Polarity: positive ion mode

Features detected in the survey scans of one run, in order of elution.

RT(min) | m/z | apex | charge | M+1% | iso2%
16.47 | 575.413 | 1.8e1 | - | - | -
16.47 | 273.175 | 1.7e1 | - | - | -
16.47 | 111.523 | 1.5e1 | - | - | -
16.48 | 592.584 | 5.9e1 | - | - | -
16.48 | 401.297 | 3.7e1 | - | - | -
16.48 | 645.600 | 2.9e1 | - | - | -
16.48 | 510.504 | 2.9e1 | - | - | -
16.48 | 397.332 | 2.2e1 | - | - | -
16.48 | 559.496 | 2.1e1 | - | - | -
16.48 | 629.579 | 2.1e1 | - | - | -
16.48 | 145.961 | 2.0e1 | - | - | -
16.48 | 528.562 | 1.9e1 | - | - | -
16.48 | 521.480 | 1.7e1 | - | - | -
16.49 | 620.619 | 5.7e1 | - | - | -
16.49 | 566.575 | 5.6e1 | - | - | -
16.49 | 630.596 | 4.6e1 | - | - | -
16.49 | 635.613 | 3.2e1 | - | - | -
16.49 | 525.517 | 2.2e1 | - | - | -
16.49 | 691.671 | 2.1e1 | - | - | -
16.49 | 535.502 | 2.0e1 | - | - | -
16.49 | 720.731 | 1.9e1 | - | - | -
16.49 | 511.510 | 1.8e1 | - | - | -
16.50 | 808.561 | 5.0e1 | - | - | -
16.50 | 524.527 | 2.8e1 | - | - | -
16.50 | 399.319 | 2.8e1 | - | - | -
16.50 | 638.227 | 1.8e1 | - | - | -
16.51 | 580.577 | 6.0e1 | - | - | -
16.51 | 565.561 | 3.6e1 | - | - | -
16.51 | 642.605 | 2.6e1 | - | - | -
16.52 | 624.637 | 4.6e1 | - | - | -
16.52 | 582.602 | 4.5e1 | - | - | -
16.52 | 628.579 | 3.8e1 | - | - | -
16.52 | 609.618 | 3.4e1 | - | - | -
16.52 | 666.687 | 2.7e1 | - | - | -
16.52 | 606.593 | 6.4e1 | 1 | 63 | -
16.52 | 609.607 | 4.0e1 | - | - | -
16.52 | 357.266 | 3.8e1 | - | - | -
16.52 | 693.469 | 2.8e1 | - | - | -
16.52 | 533.486 | 1.8e1 | - | - | -
16.53 | 625.212 | 3.9e1 | - | - | -
16.53 | 660.636 | 3.7e1 | - | - | -
16.53 | 663.479 | 3.5e1 | - | - | -
16.53 | 597.628 | 2.2e1 | - | - | -
16.54 | 578.577 | 5.6e1 | - | - | -
16.54 | 548.521 | 4.1e1 | - | - | -
16.54 | 581.577 | 3.4e1 | - | - | -
16.54 | 546.507 | 2.6e1 | - | - | -
16.54 | 687.644 | 2.4e1 | - | - | -
16.54 | 615.157 | 2.0e1 | - | - | -
16.55 | 624.203 | 5.8e1 | 1 | 61 | -
16.55 | 591.573 | 4.7e1 | - | - | -
16.55 | 616.593 | 3.3e1 | - | - | -
16.55 | 560.518 | 2.9e1 | - | - | -
16.55 | 645.617 | 2.8e1 | - | - | -
16.55 | 640.556 | 2.4e1 | - | - | -
16.55 | 438.387 | 1.5e1 | - | - | -
16.56 | 594.598 | 6.3e1 | - | - | -
16.56 | 646.635 | 4.3e1 | - | - | -
16.56 | 550.539 | 4.3e1 | - | - | -
16.56 | 650.653 | 4.1e1 | - | - | -
16.56 | 603.566 | 3.7e1 | - | - | -
16.56 | 588.554 | 3.6e1 | - | - | -
16.56 | 638.644 | 3.4e1 | - | - | -
16.56 | 563.530 | 3.0e1 | - | - | -
16.56 | 601.526 | 2.5e1 | - | - | -
16.56 | 688.666 | 2.5e1 | - | - | -
16.56 | 620.436 | 1.7e1 | - | - | -
16.57 | 566.568 | 5.7e1 | - | - | -
16.57 | 634.626 | 5.7e1 | 1 | 46 | -
16.57 | 590.562 | 4.6e1 | - | - | -
16.57 | 605.588 | 3.6e1 | - | - | -
16.57 | 549.523 | 2.9e1 | - | - | -
16.57 | 714.696 | 1.8e1 | - | - | -
16.57 | 146.984 | 3.8e1 | - | - | -
16.57 | 581.591 | 3.2e1 | - | - | -
16.57 | 546.498 | 2.5e1 | - | - | -
16.57 | 498.504 | 2.1e1 | - | - | -
16.58 | 595.609 | 3.2e1 | - | - | -
16.58 | 143.962 | 1.8e1 | - | - | -
16.58 | 112.086 | 1.8e1 | - | - | -
16.58 | 669.620 | 1.5e1 | - | - | -
16.59 | 576.559 | 4.8e1 | - | - | -
16.59 | 633.615 | 2.8e1 | - | - | -
16.59 | 561.518 | 2.2e1 | - | - | -
16.59 | 507.461 | 2.1e1 | - | - | -
16.60 | 618.600 | 5.0e1 | - | - | -
16.60 | 593.588 | 4.0e1 | - | - | -
16.60 | 567.568 | 2.9e1 | - | - | -
16.60 | 553.548 | 2.6e1 | - | - | -
16.60 | 631.603 | 2.5e1 | - | - | -
16.60 | 572.510 | 2.3e1 | - | - | -
16.60 | 523.496 | 2.1e1 | - | - | -
16.60 | 570.607 | 2.1e1 | - | - | -
16.61 | 604.586 | 5.7e1 | - | - | -
16.61 | 662.663 | 4.4e1 | - | - | -
16.61 | 536.524 | 3.7e1 | - | - | -
16.61 | 583.607 | 1.7e1 | - | - | -
16.62 | 577.549 | 3.5e1 | - | - | -
16.62 | 508.481 | 2.8e1 | - | - | -
16.62 | 670.630 | 2.2e1 | - | - | -
16.62 | 139.991 | 1.9e1 | - | - | -
16.62 | 514.534 | 1.7e1 | - | - | -
16.62 | 182.195 | 4.6e1 | - | - | -
16.62 | 637.657 | 3.1e1 | - | - | -
16.62 | 445.320 | 2.6e1 | - | - | -
16.62 | 559.505 | 2.2e1 | - | - | -
16.62 | 653.680 | 1.6e1 | - | - | -
16.63 | 603.577 | 2.7e1 | - | - | -
16.63 | 509.496 | 2.4e1 | - | - | -
16.63 | 533.487 | 2.0e1 | - | - | -
16.64 | 546.506 | 2.9e1 | - | - | -
16.64 | 597.625 | 2.2e1 | - | - | -
16.64 | 659.629 | 1.7e1 | - | - | -
16.66 | 590.571 | 5.2e1 | - | - | -
16.66 | 567.570 | 2.7e1 | - | - | -
16.66 | 581.595 | 2.7e1 | - | - | -
16.66 | 586.538 | 2.3e1 | - | - | -
16.66 | 569.586 | 2.2e1 | - | - | -
16.67 | 436.345 | 4.9e1 | - | - | -
16.67 | 357.266 | 4.2e1 | - | - | -
16.67 | 652.655 | 3.4e1 | - | - | -
16.67 | 422.343 | 3.1e1 | - | - | -
16.67 | 583.591 | 1.8e1 | - | - | -
16.67 | 543.477 | 1.6e1 | - | - | -
16.68 | 357.270 | 4.6e1 | - | - | -
16.68 | 644.604 | 3.2e1 | - | - | -
16.68 | 663.658 | 2.4e1 | - | - | -
16.68 | 556.593 | 1.6e1 | - | - | -
16.68 | 338.347 | 4.6e1 | - | - | -
16.68 | 552.559 | 4.2e1 | - | - | -
16.68 | 674.659 | 2.7e1 | - | - | -
16.68 | 612.537 | 2.4e1 | - | - | -
16.68 | 559.497 | 1.8e1 | - | - | -
16.69 | 635.634 | 3.7e1 | - | - | -
16.69 | 593.576 | 3.1e1 | - | - | -
16.69 | 784.581 | 3.0e1 | - | - | -
16.69 | 548.526 | 2.7e1 | - | - | -
16.69 | 512.526 | 2.6e1 | - | - | -
16.69 | 631.608 | 2.5e1 | - | - | -
16.69 | 570.606 | 2.2e1 | - | - | -
16.69 | 542.580 | 2.0e1 | - | - | -
16.69 | 556.470 | 1.6e1 | - | - | -
16.69 | 705.708 | 1.5e1 | - | - | -
16.70 | 638.662 | 4.3e1 | - | - | -
16.70 | 610.616 | 3.9e1 | - | - | -
16.70 | 526.541 | 2.9e1 | - | - | -
16.70 | 341.274 | 2.0e1 | - | - | -
16.70 | 407.337 | 1.6e1 | - | - | -
16.71 | 582.601 | 4.2e1 | - | - | -
16.71 | 524.513 | 3.5e1 | - | - | -
16.71 | 399.311 | 3.1e1 | - | - | -
16.71 | 587.529 | 2.8e1 | - | - | -
16.71 | 600.557 | 2.3e1 | - | - | -
16.71 | 534.508 | 2.3e1 | - | - | -
16.71 | 561.510 | 2.3e1 | - | - | -
16.71 | 677.667 | 1.9e1 | - | - | -
16.72 | 580.585 | 6.4e1 | - | - | -
16.72 | 588.547 | 3.9e1 | - | - | -
16.72 | 603.552 | 3.3e1 | - | - | -
16.72 | 690.692 | 2.8e1 | - | - | -
16.72 | 609.521 | 2.2e1 | - | - | -
16.72 | 704.704 | 2.0e1 | - | - | -
16.72 | 599.524 | 1.8e1 | - | - | -
16.72 | 542.560 | 1.8e1 | - | - | -
16.72 | 184.988 | 1.6e1 | - | - | -
16.73 | 620.608 | 5.4e1 | - | - | -
16.73 | 406.333 | 3.6e1 | - | - | -
16.73 | 565.549 | 3.1e1 | - | - | -
16.73 | 680.710 | 2.5e1 | - | - | -
16.73 | 547.508 | 2.3e1 | - | - | -
16.73 | 648.649 | 4.7e1 | - | - | -
16.73 | 605.578 | 3.7e1 | - | - | -
16.73 | 548.517 | 3.6e1 | - | - | -
16.73 | 589.543 | 2.8e1 | - | - | -
16.73 | 584.609 | 2.7e1 | - | - | -
16.73 | 661.652 | 2.0e1 | - | - | -
16.73 | 112.090 | 1.7e1 | - | - | -
16.73 | 544.491 | 1.6e1 | - | - | -
16.74 | 618.605 | 4.5e1 | - | - | -
16.74 | 445.324 | 3.3e1 | - | - | -
16.74 | 678.686 | 3.0e1 | - | - | -
16.74 | 642.598 | 2.4e1 | - | - | -
16.74 | 671.617 | 2.3e1 | - | - | -
16.74 | 696.653 | 2.0e1 | - | - | -
16.74 | 740.691 | 1.7e1 | - | - | -
16.75 | 606.603 | 5.6e1 | - | - | -
16.75 | 646.625 | 4.2e1 | - | - | -
16.75 | 539.533 | 2.5e1 | - | - | -
16.75 | 705.539 | 2.4e1 | - | - | -
16.75 | 523.505 | 2.4e1 | - | - | -
16.75 | 558.493 | 2.1e1 | - | - | -
16.76 | 582.592 | 5.8e1 | - | - | -
16.76 | 676.673 | 3.5e1 | - | - | -
16.76 | 672.641 | 3.1e1 | - | - | -
16.76 | 560.522 | 2.5e1 | - | - | -
16.76 | 640.685 | 1.6e1 | - | - | -
16.77 | 576.547 | 4.7e1 | - | - | -
16.77 | 536.519 | 3.8e1 | - | - | -
16.77 | 624.648 | 3.7e1 | - | - | -
16.77 | 401.292 | 3.6e1 | - | - | -
16.77 | 508.498 | 2.7e1 | - | - | -
16.77 | 649.647 | 2.4e1 | - | - | -
16.78 | 596.613 | 4.6e1 | - | - | -
16.78 | 638.664 | 3.4e1 | - | - | -
16.78 | 750.522 | 2.6e1 | - | - | -
16.78 | 509.495 | 1.8e1 | - | - | -
16.78 | 732.734 | 1.6e1 | - | - | -
16.79 | 604.583 | 4.9e1 | - | - | -
16.79 | 562.537 | 4.4e1 | - | - | -
16.79 | 619.595 | 4.0e1 | - | - | -
16.79 | 660.643 | 3.7e1 | - | - | -
16.79 | 628.579 | 3.3e1 | - | - | -
16.79 | 601.552 | 2.5e1 | - | - | -
16.79 | 532.503 | 1.9e1 | - | - | -
16.79 | 529.443 | 1.6e1 | - | - | -
16.79 | 650.660 | 4.3e1 | - | - | -
16.79 | 574.534 | 2.5e1 | - | - | -
16.80 | 581.584 | 4.0e1 | - | - | -
16.80 | 621.625 | 3.4e1 | - | - | -
16.80 | 313.240 | 3.2e1 | - | - | -
16.80 | 600.547 | 3.0e1 | - | - | -
16.80 | 546.491 | 2.9e1 | - | - | -
16.80 | 751.525 | 2.2e1 | - | - | -
16.80 | 494.466 | 2.2e1 | - | - | -
16.80 | 511.513 | 2.0e1 | - | - | -
16.80 | 525.511 | 1.8e1 | - | - | -
16.81 | 580.576 | 5.8e1 | - | - | -
16.81 | 632.613 | 4.6e1 | - | - | -
16.81 | 551.539 | 3.7e1 | - | - | -
16.81 | 548.511 | 3.6e1 | - | - | -
16.81 | 635.629 | 3.5e1 | - | - | -
16.81 | 688.665 | 3.4e1 | - | - | -
16.81 | 747.556 | 2.5e1 | - | - | -
16.81 | 535.496 | 2.2e1 | - | - | -
16.81 | 803.570 | 2.1e1 | - | - | -
16.81 | 668.619 | 2.1e1 | - | - | -
16.81 | 653.570 | 1.9e1 | - | - | -
16.81 | 102.089 | 1.9e1 | - | - | -
16.81 | 679.697 | 1.6e1 | - | - | -
16.82 | 606.596 | 6.1e1 | - | - | -
16.82 | 622.635 | 5.4e1 | - | - | -
16.82 | 634.626 | 5.3e1 | - | - | -
16.82 | 522.510 | 3.6e1 | - | - | -
16.82 | 385.302 | 3.6e1 | - | - | -
16.82 | 401.297 | 3.1e1 | - | - | -
16.82 | 359.238 | 1.8e1 | - | - | -
16.83 | 676.683 | 3.8e1 | - | - | -
16.83 | 624.636 | 3.8e1 | - | - | -
16.83 | 595.602 | 3.7e1 | - | - | -
16.83 | 534.505 | 3.4e1 | - | - | -
16.83 | 573.500 | 3.0e1 | - | - | -
16.83 | 673.643 | 1.8e1 | - | - | -
16.84 | 541.133 | 6.5e1 | - | - | -
16.84 | 568.581 | 5.3e1 | - | - | -
16.84 | 406.331 | 5.2e1 | - | - | -
16.84 | 636.642 | 4.8e1 | - | - | -
16.84 | 638.675 | 4.6e1 | - | - | -
16.84 | 686.654 | 2.8e1 | - | - | -
16.84 | 555.574 | 2.2e1 | - | - | -
16.84 | 436.355 | 1.8e1 | - | - | -
16.84 | 550.188 | 4.8e1 | - | - | -
16.84 | 540.551 | 4.3e1 | - | - | -
16.84 | 607.605 | 4.2e1 | - | - | -
16.84 | 415.294 | 3.2e1 | - | - | -
16.84 | 560.521 | 2.9e1 | - | - | -
16.84 | 440.377 | 2.1e1 | - | - | -
16.84 | 547.497 | 2.0e1 | - | - | -
16.84 | 745.624 | 1.9e1 | - | - | -
16.84 | 250.187 | 1.8e1 | - | - | -
16.85 | 552.557 | 5.5e1 | - | - | -
16.85 | 648.643 | 4.5e1 | - | - | -
16.85 | 644.610 | 4.2e1 | - | - | -
16.85 | 554.566 | 3.7e1 | - | - | -
16.85 | 573.514 | 2.6e1 | - | - | -
16.85 | 539.523 | 2.5e1 | - | - | -
16.85 | 612.642 | 2.5e1 | - | - | -
16.85 | 341.276 | 1.9e1 | - | - | -
16.85 | 501.415 | 1.5e1 | - | - | -
16.86 | 577.555 | 3.6e1 | - | - | -
16.86 | 401.289 | 3.5e1 | - | - | -
16.86 | 658.633 | 3.4e1 | - | - | -
16.86 | 563.534 | 3.0e1 | - | - | -
16.86 | 690.689 | 3.0e1 | - | - | -
16.86 | 696.674 | 2.7e1 | - | - | -
16.86 | 557.098 | 2.5e1 | - | - | -
16.86 | 547.508 | 2.4e1 | - | - | -
16.86 | 498.511 | 2.3e1 | - | - | -
16.87 | 580.588 | 5.8e1 | - | - | -
16.87 | 526.542 | 3.6e1 | - | - | -
16.87 | 584.505 | 2.0e1 | - | - | -
16.87 | 521.489 | 1.9e1 | - | - | -
16.87 | 657.624 | 1.7e1 | - | - | -
16.88 | 605.579 | 3.8e1 | - | - | -
16.88 | 549.525 | 3.5e1 | - | - | -
16.88 | 684.625 | 2.8e1 | - | - | -
16.88 | 553.543 | 2.8e1 | - | - | -
16.88 | 600.536 | 2.6e1 | - | - | -
16.88 | 399.324 | 2.2e1 | - | - | -
16.88 | 443.338 | 2.1e1 | - | - | -
16.89 | 615.557 | 3.3e1 | - | - | -
16.89 | 522.501 | 3.1e1 | - | - | -
16.89 | 649.647 | 3.0e1 | - | - | -
16.89 | 525.518 | 2.8e1 | - | - | -
16.89 | 652.685 | 2.7e1 | - | - | -
16.89 | 543.460 | 2.4e1 | - | - | -
16.89 | 763.535 | 1.9e1 | - | - | -
16.90 | 589.553 | 4.3e1 | - | - | -
16.90 | 327.256 | 1.6e1 | - | - | -
16.90 | 617.581 | 3.2e1 | - | - | -
16.90 | 522.510 | 2.9e1 | - | - | -
16.90 | 586.518 | 2.7e1 | - | - | -
16.90 | 510.512 | 2.4e1 | - | - | -
16.90 | 569.591 | 2.0e1 | - | - | -
16.90 | 707.488 | 1.7e1 | - | - | -
16.90 | 720.722 | 1.7e1 | - | - | -
16.91 | 357.271 | 4.2e1 | - | - | -
16.91 | 607.588 | 4.1e1 | - | - | -
16.91 | 102.131 | 3.2e1 | - | - | -
16.91 | 399.316 | 3.1e1 | - | - | -
16.91 | 149.027 | 2.5e1 | - | - | -
16.91 | 764.537 | 2.2e1 | - | - | -
16.92 | 622.626 | 5.2e1 | - | - | -
16.92 | 550.533 | 4.8e1 | - | - | -
16.92 | 662.664 | 4.6e1 | - | - | -
16.92 | 588.549 | 3.1e1 | - | - | -
16.92 | 217.117 | 2.7e1 | - | - | -
16.92 | 273.171 | 2.4e1 | - | - | -
16.92 | 129.992 | 2.1e1 | - | - | -
16.93 | 606.604 | 6.0e1 | - | - | -
16.93 | 594.606 | 5.9e1 | - | - | -
16.93 | 564.553 | 5.4e1 | - | - | -
16.93 | 634.624 | 5.2e1 | - | - | -
16.93 | 548.516 | 4.1e1 | - | - | -
16.93 | 674.656 | 3.8e1 | - | - | -
16.93 | 672.646 | 3.4e1 | - | - | -
16.93 | 519.459 | 1.9e1 | - | - | -
16.93 | 643.610 | 1.8e1 | - | - | -
16.94 | 566.572 | 5.7e1 | - | - | -
16.94 | 632.618 | 5.2e1 | - | - | -
16.94 | 524.528 | 3.4e1 | - | - | -
16.94 | 560.519 | 2.9e1 | - | - | -
16.94 | 645.616 | 2.7e1 | - | - | -
16.94 | 688.684 | 2.5e1 | - | - | -
16.94 | 539.537 | 2.5e1 | - | - | -
16.94 | 436.370 | 1.6e1 | - | - | -
16.95 | 526.536 | 3.6e1 | - | - | -
16.95 | 599.526 | 2.7e1 | - | - | -
16.95 | 700.679 | 2.6e1 | - | - | -
16.95 | 765.495 | 3.4e1 | - | - | -
16.95 | 217.111 | 3.1e1 | - | - | -
16.95 | 561.513 | 2.9e1 | - | - | -
16.95 | 751.524 | 2.0e1 | - | - | -
16.96 | 973.552 | 2.9e1 | - | - | -
16.96 | 615.569 | 2.3e1 | - | - | -
16.97 | 953.604 | 4.5e1 | - | - | -
16.97 | 931.519 | 2.7e1 | - | - | -
16.99 | 589.539 | 2.7e1 | - | - | -
16.99 | 393.318 | 2.6e1 | - | - | -
17.00 | 366.350 | 2.6e1 | - | - | -
17.00 | 970.631 | 2.3e1 | - | - | -
17.01 | 339.656 | 4.9e1 | - | - | -
17.01 | 240.240 | 4.6e1 | - | - | -
17.01 | 268.273 | 4.3e1 | - | - | -
17.01 | 340.036 | 4.2e1 | - | - | -
17.01 | 384.348 | 4.2e1 | - | - | -
17.01 | 211.175 | 3.6e1 | - | - | -
17.01 | 409.338 | 1.6e1 | - | - | -
17.01 | 392.320 | 5.0e1 | - | - | -
17.01 | 193.166 | 4.3e1 | - | - | -
17.01 | 175.154 | 3.0e1 | - | - | -
17.02 | 1896.171 | 5.6e1 | 1 | 85 | 76
17.02 | 650.664 | 5.4e1 | - | - | -
17.02 | 529.438 | 2.3e1 | - | - | -
17.02 | 1128.512 | 1.7e1 | - | - | -
17.02 | 342.057 | 1.6e1 | - | - | -
17.03 | 574.531 | 3.6e1 | - | - | -
17.03 | 1024.672 | 3.4e1 | - | - | -
17.03 | 489.352 | 2.7e1 | - | - | -
17.03 | 637.652 | 2.4e1 | - | - | -
17.03 | 689.541 | 2.1e1 | - | - | -
17.04 | 1028.571 | 3.9e1 | - | - | -
17.04 | 313.238 | 2.5e1 | - | - | -
17.04 | 659.641 | 2.5e1 | - | - | -
17.04 | 663.486 | 2.4e1 | - | - | -
17.04 | 541.446 | 1.8e1 | - | - | -
17.04 | 501.391 | 1.6e1 | - | - | -
17.05 | 401.293 | 4.3e1 | - | - | -
17.05 | 915.464 | 4.2e1 | - | - | -
17.05 | 524.523 | 4.1e1 | - | - | -
17.05 | 1066.584 | 3.9e1 | - | - | -
17.05 | 591.566 | 3.9e1 | - | - | -
17.05 | 929.562 | 3.9e1 | - | - | -
17.05 | 593.572 | 3.6e1 | - | - | -
17.05 | 546.511 | 3.5e1 | - | - | -
17.05 | 998.650 | 2.6e1 | - | - | -
17.05 | 533.479 | 2.2e1 | - | - | -
17.05 | 730.709 | 2.0e1 | - | - | -
17.06 | 928.573 | 6.6e1 | 1 | 71 | -
17.06 | 610.631 | 6.1e1 | - | - | -
17.06 | 624.643 | 6.0e1 | - | - | -
